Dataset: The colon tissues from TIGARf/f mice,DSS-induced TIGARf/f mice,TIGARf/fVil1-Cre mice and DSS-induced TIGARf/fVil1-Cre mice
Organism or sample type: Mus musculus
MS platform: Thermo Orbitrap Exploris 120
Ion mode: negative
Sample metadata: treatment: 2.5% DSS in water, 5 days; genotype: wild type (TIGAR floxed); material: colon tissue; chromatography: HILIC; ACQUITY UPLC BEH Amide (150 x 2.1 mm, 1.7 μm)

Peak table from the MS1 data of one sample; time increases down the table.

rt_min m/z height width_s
1.10 417.2986 3.3e5 1
1.10 389.2224 3.0e5 1
1.10 289.1688 2.7e5 1
1.10 325.3112 2.6e5 1
1.10 686.5206 2.5e5 1
1.10 286.2024 2.4e5 1
1.10 323.2957 2.2e5 1
1.10 316.1876 2.1e5 1
1.10 303.1453 1.9e5 2
1.10 498.2451 1.8e5 1
1.10 489.2544 1.8e5 1
1.10 511.2441 1.8e5 1
1.10 497.3277 1.5e5 2
1.10 427.2513 1.4e5 1
1.11 393.2988 5.3e5 1
1.11 227.2016 4.0e5 5
1.11 473.2852 3.6e5 1
1.11 394.2570 3.5e5 1
1.11 199.1703 2.6e5 6
1.11 232.9247 2.3e5 7
1.11 731.4799 2.2e5 1
1.11 439.3174 1.8e5 5
1.11 219.1058 9.6e5 2
1.11 390.2260 9.2e5 1
1.11 251.0960 6.3e5 1
1.11 637.5173 4.3e5 1
1.11 414.2257 3.3e5 1
1.11 182.0470 2.5e5 1
1.11 353.1994 1.7e5 8
1.12 635.5019 7.2e5 1
1.12 259.0835 5.6e5 1
1.12 366.2253 1.1e6 2
1.12 379.2252 9.3e5 2
1.12 129.0558 6.5e5 3
1.12 443.3559 6.0e5 1
1.12 70.3123 4.1e5 1
1.12 467.2387 3.2e5 2
1.13 368.2205 1.1e6 2
1.13 377.2359 8.2e5 2
1.13 691.4888 7.7e5 1
